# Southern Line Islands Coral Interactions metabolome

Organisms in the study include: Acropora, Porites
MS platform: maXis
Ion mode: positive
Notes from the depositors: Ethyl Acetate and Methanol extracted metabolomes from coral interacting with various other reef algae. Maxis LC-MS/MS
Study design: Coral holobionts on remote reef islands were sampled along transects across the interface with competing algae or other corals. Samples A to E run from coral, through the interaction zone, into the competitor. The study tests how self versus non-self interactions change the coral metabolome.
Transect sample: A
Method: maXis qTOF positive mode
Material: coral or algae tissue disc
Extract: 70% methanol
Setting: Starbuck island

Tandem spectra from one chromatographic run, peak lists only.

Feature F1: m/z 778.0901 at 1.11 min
peak_mz      I(rel)
693.993      999
509.668      222
736.034      217
493.806      208
390.272      198
736.234      193
223.098      188
433.076      188
733.945      188
737.039      188
695.018      174
699.379      174
282.030      159
545.849      159
609.792      159
578.751      154
502.714      145
694.990      140
559.070      135
413.258      130
546.677      125
694.997      125

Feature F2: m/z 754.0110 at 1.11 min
peak_mz      I(rel)
711.960      999
713.946      319
413.277      224
584.829      210
329.176      201
197.153      192
488.896      187
118.976      182
176.036      178
526.735      178
716.164      169
528.194      164
531.850      160
480.819      155
443.959      150
708.011      137
712.957      137
430.967      128
299.077      114
655.838      105
295.121      96
552.823      96

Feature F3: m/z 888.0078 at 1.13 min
peak_mz      I(rel)
843.978      999
132.993      364
303.953      254
474.997      254
687.831      243
682.803      208
537.008      162
180.092      156
622.956      133
672.740      115
740.003      110
845.010      110
614.490      35

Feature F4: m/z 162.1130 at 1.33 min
peak_mz      I(rel)
115.053      999
143.071      733
137.927      431
105.068      422
144.081      385
91.052       376
94.064       348
119.019      312
119.915      312
120.935      312
116.970      302
118.059      238
139.094      137

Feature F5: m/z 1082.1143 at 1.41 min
peak_mz      I(rel)
161.109      999
144.081      883
157.082      513
158.091      334
165.091      241
163.077      219
531.942      219
135.056      214
160.039      205
167.064      201
145.085      196
162.114      187
1040.547     187
116.048      178
143.073      174
878.636      161
766.739      152
161.040      147
104.002      138
984.584      134
107.969      116
589.696      112

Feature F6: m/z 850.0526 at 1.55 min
peak_mz      I(rel)
807.999      999
808.997      143
850.058      112
809.081      102
571.901      100
377.203      89
637.636      85
516.770      81
523.401      77
810.000      77
504.121      75
621.332      75
559.813      69
696.734      58
808.149      58
809.496      54
337.129      50
502.477      50
528.802      48
805.136      48
712.913      42
414.144      40

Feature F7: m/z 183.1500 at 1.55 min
peak_mz      I(rel)
116.970      999
138.954      734
106.964      495
115.971      478
124.979      470
114.959      444
120.955      444
132.998      384
126.966      359
86.966       350
94.997       350
158.958      350
98.962       341
130.947      341
145.956      341
98.976       333
99.972       307
137.911      290
161.910      290
127.982      265
174.986      265
101.896      230

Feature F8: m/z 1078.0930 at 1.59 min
peak_mz      I(rel)
157.084      999
161.108      534
144.080      522
160.034      304
157.051      155
158.083      146
145.079      135
155.117      126
868.435      118
225.017      112
859.023      112
943.960      109
993.709      109
1076.014     109
156.070      106
598.140      100
928.728      100
162.103      95
144.875      80
155.057      80
915.281      72
145.041      69

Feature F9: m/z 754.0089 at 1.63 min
peak_mz      I(rel)
713.958      999
711.956      934
297.128      426
712.935      370
633.141      342
564.831      333
637.853      314
447.880      268
489.107      231
596.803      231
620.777      231
449.740      213
712.074      213
734.993      166
708.785      157
711.432      157
713.488      157
561.652      55
653.882      55

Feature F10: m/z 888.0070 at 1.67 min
peak_mz      I(rel)
843.974      999
627.176      367
739.733      358
190.058      321
618.919      321
777.957      312
788.876      302
844.051      275
612.730      238
629.751      220
728.608      211
845.005      211
789.189      92
69.939       55

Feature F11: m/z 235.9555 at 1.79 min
peak_mz      I(rel)
198.931      999
112.917      522
216.928      432
105.958      423
179.102      423
197.821      423
125.901      396
138.965      378
171.034      360
180.918      360
107.048      342
235.955      342
96.996       333
169.906      333
158.971      324
152.951      315
220.874      315
107.086      306
174.952      306
147.975      288
174.923      270
180.105      261

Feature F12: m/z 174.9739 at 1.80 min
peak_mz      I(rel)
138.950      999
131.088      335
155.951      306
174.974      306
158.962      299
115.055      292
114.968      284
149.006      284
116.972      277
130.001      277
134.942      277
156.969      277
142.996      270
118.939      248
106.991      241
140.955      241
157.958      241
133.929      226
97.990       211
131.027      211
125.005      197
154.978      190

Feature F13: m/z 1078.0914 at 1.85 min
peak_mz      I(rel)
144.080      999
161.107      748
157.083      298
162.112      161
160.034      145
117.060      116
174.064      94
155.059      90
143.071      86
145.083      86
921.978      84
251.199      80
1016.997     79
128.059      71
146.025      69
727.764      69
1062.952     69
149.853      67
116.042      65
231.079      65
289.216      65
794.061      65

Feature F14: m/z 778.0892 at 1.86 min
peak_mz      I(rel)
693.998      999
736.021      338
506.927      220
414.266      198
637.773      198
373.313      180
458.823      158
695.086      158
694.058      149
694.995      140
775.998      140
693.675      135
736.997      135
733.926      126
662.768      122
590.088      112
608.653      112
461.919      108
512.148      108
616.431      108
735.927      108
569.448      103

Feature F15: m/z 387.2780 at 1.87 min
peak_mz      I(rel)
149.025      999
225.026      552
281.900      418
306.889      410
298.970      380
269.913      373
250.918      358
316.245      343
215.956      328
253.085      313
385.287      306
243.027      291
331.815      291
266.884      283
294.083      283
196.126      276
205.135      268
233.844      268
315.817      268
209.111      253
295.193      253
179.118      239

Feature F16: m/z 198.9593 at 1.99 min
peak_mz      I(rel)
156.961      999
138.954      446
87.943       346
96.939       346
152.985      346
152.955      340
116.979      320
175.975      293
106.995      286
120.953      286
119.957      280
158.958      280
109.051      273
174.970      253
158.978      240
130.988      233
140.961      233
192.991      233
164.874      226
113.087      213
139.950      213
114.126      107

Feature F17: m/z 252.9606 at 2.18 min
peak_mz      I(rel)
234.952      999
236.944      500
198.930      356
216.940      348
180.958      243
181.127      235
124.916      221
214.907      209
143.082      204
191.981      204
169.014      195
180.926      191
184.972      187
134.010      182
214.942      182
218.946      182
119.041      178
135.116      178
147.117      169
121.097      161
155.139      161
250.937      161

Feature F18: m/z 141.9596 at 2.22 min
peak_mz      I(rel)
98.096       999
116.937      821
117.064      355

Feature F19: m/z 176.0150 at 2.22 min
peak_mz      I(rel)
138.952      999
122.950      694
156.963      676
150.959      580
140.959      552
136.977      533
134.942      495
130.007      476
157.959      476
100.956      438
115.008      390
159.011      380
149.950      371
130.060      352
120.953      343
142.965      343
158.958      314
116.929      247

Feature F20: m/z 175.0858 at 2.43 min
peak_mz      I(rel)
138.949      999
156.959      728
100.953      562
158.972      500
122.948      354
130.121      354
116.052      347
139.950      326
106.995      291
120.956      291
150.956      284
154.976      284
118.066      270
128.104      250
140.955      229
148.945      229
158.998      229
121.939      215
131.946      215
152.956      208
122.841      187
123.063      125

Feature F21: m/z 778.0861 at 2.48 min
peak_mz      I(rel)
693.982      999
599.744      238
157.054      233
736.038      219
472.299      215
695.001      205
578.800      196
414.278      182
735.917      177
733.947      159
693.612      154
429.947      149
735.004      149
573.273      140
737.018      140
636.904      135
690.905      117
488.795      112
775.971      112
714.089      107
589.880      93
697.775      84

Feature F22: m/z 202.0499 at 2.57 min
peak_mz      I(rel)
140.961      999
176.985      454
185.129      409
151.005      400
158.972      390
136.994      381
176.967      381
120.953      372
172.089      372
174.986      363
142.956      336
174.921      327
177.897      327
116.933      309
139.033      309
126.062      291
157.022      291
96.943       281
115.977      281
153.922      263
168.916      263
194.995      209

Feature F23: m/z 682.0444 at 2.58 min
peak_mz      I(rel)
597.947      999
481.788      396
552.730      362
482.793      336
465.931      301
372.975      284
620.534      258
575.805      250
546.738      241
627.724      241
599.958      172
339.329      121

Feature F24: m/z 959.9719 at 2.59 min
peak_mz      I(rel)
958.007      999
113.104      383
694.923      375
264.169      325
940.997      325
958.121      325
307.863      316
889.109      308
872.557      283
922.788      266
375.215      258
738.651      241
957.924      233
822.197      225
848.653      208
611.971      200
829.971      200
896.620      200
941.999      183
837.028      175
51.029       50
360.814      50

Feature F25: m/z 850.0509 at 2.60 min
peak_mz      I(rel)
808.000      999
809.000      246
636.034      129
732.755      120
559.799      103
809.106      96
659.656      91
810.025      87
454.879      84
191.069      82
619.781      82
799.189      80
784.025      77
813.284      77
812.972      73
732.109      70
570.911      68
766.959      68
581.018      66
557.635      52
441.300      49
811.792      49

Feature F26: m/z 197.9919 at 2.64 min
peak_mz      I(rel)
174.974      999
156.964      811
138.962      751
139.964      444
158.965      444
157.983      427
115.049      410
107.052      393
122.952      393
120.948      376
116.931      359
176.977      350
175.967      341
138.953      333
152.894      324
107.069      316
172.936      299
117.934      282
147.965      282
140.959      239
146.967      230
102.947      213

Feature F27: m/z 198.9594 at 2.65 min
peak_mz      I(rel)
122.951      999
138.956      652
135.946      487
175.983      438
120.958      421
79.951       413
116.935      371
176.980      371
117.938      363
120.953      363
148.984      363
132.993      347
116.972      339
110.974      322
156.959      305
174.967      297
140.959      289
158.958      289
181.928      264
105.032      256
118.963      248
157.966      248

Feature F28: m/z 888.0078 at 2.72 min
peak_mz      I(rel)
843.982      999
618.230      341
733.526      317
734.852      300
597.352      292
794.010      276
886.025      268
703.607      260
299.060      252
686.803      252
744.748      252
844.964      244
355.075      227
679.764      219
301.166      203
698.616      203
724.685      195
753.792      171
845.004      171
862.988      162
868.663      146
846.185      106

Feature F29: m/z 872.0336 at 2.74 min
peak_mz      I(rel)
829.969      999
872.031      409
602.833      370
449.689      363
461.516      227
830.977      208
383.266      195
628.727      188
641.638      188
746.923      182
690.679      175
830.143      175
722.651      169
767.786      156
769.928      156
743.598      45
552.023      39

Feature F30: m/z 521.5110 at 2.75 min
peak_mz      I(rel)
442.488      999
451.483      601
498.498      527
249.218      518
452.492      490
507.493      490
401.336      472
424.954      472
480.476      444
386.980      435
499.115      435
134.986      416
325.180      416
318.894      398
424.738      398
499.004      398
136.008      389
413.257      370
489.486      370
381.938      351
448.824      351
477.525      351

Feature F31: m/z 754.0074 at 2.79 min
peak_mz      I(rel)
711.956      999
713.972      706
643.848      579
516.838      500
587.986      396
158.056      317
708.011      317
714.950      317
413.261      301
712.939      301
441.291      278
619.042      278
481.906      270
285.265      262
405.365      254
622.742      230
585.860      222
586.828      222
714.067      222
712.000      206
652.259      143
714.019      135

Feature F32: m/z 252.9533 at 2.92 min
peak_mz      I(rel)
234.946      999
198.926      687
216.943      651
218.934      495
122.056      449
204.907      440
94.979       431
111.982      431
222.958      431
216.964      422
156.964      412
161.938      412
182.923      394
191.945      394
192.958      394
171.925      385
151.029      376
164.969      376
200.929      376
230.934      376
188.929      367
105.070      339

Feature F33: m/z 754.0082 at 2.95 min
peak_mz      I(rel)
711.954      999
713.953      546
387.011      445
588.826      411
450.741      395
525.836      336
283.158      311
442.773      311
728.639      311
487.383      302
606.856      285
712.977      285
613.947      269
718.771      260
623.736      252
707.736      218
721.730      210
716.058      193
689.670      185
716.425      151
717.283      151
606.420      134

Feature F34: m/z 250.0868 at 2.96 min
peak_mz      I(rel)
198.919      999
167.053      440
142.987      408
186.923      400
234.945      352
216.939      344
134.106      336
123.116      320
134.942      312
126.976      304
184.128      280
241.106      280
233.108      240
153.971      96
115.941      80

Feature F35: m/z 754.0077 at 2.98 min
peak_mz      I(rel)
711.951      999
713.969      712
175.084      385
628.827      385
712.953      344
317.169      319
209.016      303
428.186      303
710.668      303
714.025      303
508.671      295
582.243      295
503.129      270
615.700      270
497.245      262
716.362      262
536.741      254
413.265      237
714.940      213
250.048      205
587.760      205
715.968      205

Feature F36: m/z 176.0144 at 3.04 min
peak_mz      I(rel)
156.964      999
138.954      720
130.065      375
158.975      360
97.958       330
107.940      330
130.012      316
174.129      287
150.954      264
160.036      250
122.958      242
120.942      228
117.979      220
157.961      220
101.950      213
107.002      213
141.932      213
114.953      184

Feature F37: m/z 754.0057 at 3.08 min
peak_mz      I(rel)
711.955      999
712.952      528
714.011      271
532.801      215
712.037      200
465.283      190
549.744      184
614.870      184
412.174      164
713.994      164
623.622      159
714.950      154
643.702      143
577.091      138
413.261      133
713.960      118
567.758      113
692.710      108
720.304      87
735.765      72
202.940      31

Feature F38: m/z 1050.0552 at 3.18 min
peak_mz      I(rel)
129.051      999
431.967      317
944.015      235
463.370      229
429.097      223
131.061      217
950.871      212
922.044      194
943.970      194
130.883      188
223.086      170
1007.921     170
944.101      165
239.065      159
1006.974     153
1016.997     153
945.025      129
1001.927     123
1005.963     123
985.045      35

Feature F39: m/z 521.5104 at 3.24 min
peak_mz      I(rel)
451.493      999
507.486      749
442.488      681
450.487      507
498.493      500
480.476      492
377.466      424
386.474      394
396.989      394
451.991      394
161.017      379
499.502      379
500.507      379
507.993      371
425.497      356
513.125      356
395.482      348
481.989      348
361.354      340
426.795      340
434.490      340
424.483      333

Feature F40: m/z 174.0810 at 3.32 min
peak_mz      I(rel)
156.961      999
138.952      757
120.957      601
157.966      495
100.076      475
139.949      466
122.946      378
167.035      320

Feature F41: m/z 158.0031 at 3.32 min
peak_mz      I(rel)
133.978      999
124.974      388
106.995      381
106.964      359
142.982      359
97.956       352
135.978      352
120.941      345
98.096       331
146.909      316
152.948      309
116.974      273
108.080      266
113.965      266
134.944      266
151.004      251
115.966      244
138.960      230
117.957      223
99.948       216
124.999      65

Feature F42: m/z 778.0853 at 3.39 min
peak_mz      I(rel)
693.989      999
183.033      237
542.845      223
129.106      214
736.018      195
634.950      181
694.995      177
577.751      172
624.019      167
731.253      167
736.057      149
735.948      139
696.004      135
719.641      130
395.068      116
700.911      116
734.059      116
588.976      112
687.215      102
118.848      79
700.553      74
696.970      65

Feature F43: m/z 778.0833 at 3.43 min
peak_mz      I(rel)
693.992      999
733.962      427
477.294      376
669.595      311
315.067      297
338.988      275
736.064      275
608.878      268
682.803      261
270.103      253
667.906      253
536.865      246
547.874      246
733.919      239
696.019      232
363.837      224
694.954      224
736.029      210
332.137      195
427.046      195
449.963      195
461.243      195

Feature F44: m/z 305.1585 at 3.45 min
peak_mz      I(rel)
305.159      999
122.096      719
176.903      474
192.096      423
239.943      423
128.068      415
163.983      372
124.083      356
119.084      330
256.899      330
290.123      322
203.877      296
163.021      288
199.926      279
150.070      271
263.048      271
164.823      245
183.977      245
220.765      245
257.870      237
176.930      229
204.870      229

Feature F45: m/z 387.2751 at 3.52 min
peak_mz      I(rel)
205.130      999
206.135      360
149.024      255
178.120      161
179.137      131
197.130      124
198.129      115
108.881      110
224.888      108
196.134      106
112.985      101
153.093      101
317.222      101
227.090      96
337.030      96
132.042      94
195.087      94
323.113      94
363.051      94
203.062      92
253.022      92
306.896      92

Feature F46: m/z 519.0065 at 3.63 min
peak_mz      I(rel)
507.494      999
480.472      689
442.489      520
424.968      408
480.982      408
512.602      408
335.111      380
288.972      373
406.949      373
422.828      359
272.194      338
451.498      338
459.283      331
498.981      331
424.479      324
430.665      324
507.991      324
474.186      317
201.121      302
294.182      302
330.174      302
349.087      302

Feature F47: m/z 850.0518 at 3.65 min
peak_mz      I(rel)
808.000      999
809.003      230
645.314      168
810.006      150
341.197      139
558.284      130
167.053      127
643.268      121
848.346      118
808.105      109
805.803      106
424.205      97
414.306      94
623.174      91
675.319      91
785.045      91
202.062      85
525.799      80
807.504      71
647.804      65
708.981      62
753.874      56

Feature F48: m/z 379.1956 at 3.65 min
peak_mz      I(rel)
347.163      999
377.216      557
216.910      420
190.882      397
238.997      366
257.876      366
162.996      359
231.061      359
318.848      351
169.141      343
247.086      343
207.058      336
210.920      336
217.051      336
339.211      336
165.066      320
120.105      313
165.125      305
183.149      305
288.928      305
174.085      282
217.080      282

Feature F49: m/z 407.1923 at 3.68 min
peak_mz      I(rel)
407.191      999
349.180      260
231.080      218
363.171      215
178.120      195
205.129      180
155.060      111
405.225      111
308.114      109
362.217      109
149.025      107
278.900      107
405.180      102
252.917      100
187.108      98
261.942      98
62.944       95
305.155      95
199.102      93
279.163      93
317.250      93
252.145      91

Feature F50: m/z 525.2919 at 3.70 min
peak_mz      I(rel)
525.286      999
411.103      285
346.986      280
141.063      254
453.203      238
252.120      233
312.870      227
413.269      227
493.346      227
129.102      217
387.223      217
425.813      217
410.857      211
505.220      211
213.090      201
216.035      201
477.250      201
213.750      185
186.127      180
343.178      180
487.901      174
301.145      169

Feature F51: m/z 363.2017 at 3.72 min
peak_mz      I(rel)
363.203      999
156.137      333
183.152      262
218.046      221
135.093      191
151.100      187
184.112      187
244.168      187
299.190      187
205.131      179
355.998      179
197.032      171
277.201      171
158.058      166
223.062      154
233.071      154
299.104      154
314.880      150
127.034      146
193.016      146
356.851      142
134.942      137

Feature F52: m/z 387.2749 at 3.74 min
peak_mz      I(rel)
205.130      999
178.120      245
149.022      115
144.914      64
157.084      63
176.914      58
215.102      58
121.025      56
216.954      54
250.861      54
275.130      54
179.926      53
290.116      53
150.057      51
206.130      51
303.041      51
352.858      51
151.041      49
179.958      49
246.920      49
326.099      49
354.872      49

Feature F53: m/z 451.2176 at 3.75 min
peak_mz      I(rel)
451.215      999
205.126      192
120.083      144
421.209      125
371.672      118
156.137      109
366.830      107
449.224      105
322.193      101
290.900      98
265.137      94
275.114      94
391.200      94
150.060      92
198.126      92
375.195      90
354.085      87
127.041      85
238.118      85
241.088      85
200.061      83
285.107      83

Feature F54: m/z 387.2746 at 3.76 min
peak_mz      I(rel)
205.130      999
178.119      520
206.135      201
205.179      111
276.953      85
107.061      82
228.126      79
350.886      79
130.067      77
156.879      77
330.362      77
174.981      74
294.134      72
252.917      71
181.140      69
219.091      69
191.080      67
120.022      66
124.057      66
175.930      64
287.097      64
288.819      64

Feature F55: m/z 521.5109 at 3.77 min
peak_mz      I(rel)
205.132      999
215.003      854
307.119      854
366.160      854
393.657      854
243.110      838
486.671      838
200.924      822
433.938      806
296.943      790
415.899      790
95.014       758
395.482      758
348.976      741
213.160      725
177.116      693
188.978      677
257.157      677
283.969      677
150.969      660
222.115      660
451.979      660

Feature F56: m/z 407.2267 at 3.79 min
peak_mz      I(rel)
407.225      999
299.187      129
256.166      107
136.926      103
405.693      100
164.108      92
185.075      92
305.163      90
380.469      90
284.885      89
223.101      83
227.090      83
189.085      81
226.120      74
178.120      72
202.133      71
183.039      69
249.089      69
281.152      69
285.171      69
256.096      67
365.227      67

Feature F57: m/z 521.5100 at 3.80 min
peak_mz      I(rel)
498.493      999
507.502      761
424.478      679
481.469      497
442.478      447
508.004      447
133.085      414
177.110      392
330.731      381
518.762      364
221.135      359
464.493      331
436.471      315
277.102      309
368.869      292
451.988      281
481.119      281
190.983      276
386.474      276
510.011      276
164.922      270
481.002      265

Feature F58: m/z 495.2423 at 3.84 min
peak_mz      I(rel)
495.241      999
493.226      149
227.186      117
279.140      113
394.214      111
435.226      107
347.988      105
493.297      105
300.911      101
426.914      101
285.131      97
311.214      97
224.119      95
294.995      93
398.112      93
423.151      91
177.075      89
259.118      89
318.940      89
361.225      89
202.059      87
386.162      87

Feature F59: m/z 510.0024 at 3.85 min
peak_mz      I(rel)
475.135      999
244.135      969
489.129      878
242.149      863
443.103      772
470.729      757
205.144      711
436.384      696
97.029       681
116.071      666
143.075      666
161.088      666
443.200      666
507.277      651
507.754      636
227.171      621
231.061      621
464.252      621
479.222      621
508.256      621
199.055      606
324.958      606

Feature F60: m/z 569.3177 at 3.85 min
peak_mz      I(rel)
569.312      999
413.267      157
395.475      140
436.446      127
479.296      122
217.107      117
531.033      112
374.914      109
130.074      104
389.242      104
528.761      104
328.112      101
461.106      101
271.118      99
294.154      99
428.511      99
567.307      99
406.166      96
414.277      96
424.467      96
532.194      96
170.043      94

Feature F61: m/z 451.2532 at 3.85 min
peak_mz      I(rel)
451.249      999
449.196      232
449.226      149
321.117      97
200.182      87
155.028      82
375.963      82
132.083      71
263.119      71
258.106      70
286.089      70
339.156      68
363.180      68
396.838      68
171.075      67
265.141      67
322.121      67
139.040      65
158.081      65
349.175      65
205.007      64
205.124      64

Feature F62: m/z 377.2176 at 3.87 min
peak_mz      I(rel)
130.049      999
123.083      926
205.126      926
207.978      908
155.008      872
123.039      854
139.091      854
129.899      835
292.814      835
176.057      799
206.932      799
142.941      763
328.927      744
91.941       726
245.122      726
226.913      708
236.074      708
315.180      708
133.060      690
137.113      690
239.037      690
240.970      690

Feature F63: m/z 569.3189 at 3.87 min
peak_mz      I(rel)
569.313      999
567.303      145
472.895      115
385.462      99
436.059      96
189.118      87
421.712      85
413.268      83
320.959      80
348.092      80
240.094      78
527.997      76
326.247      74
479.061      73
166.953      71
180.097      71
172.100      69
185.161      69
475.083      69
268.929      67
286.146      67
565.549      67
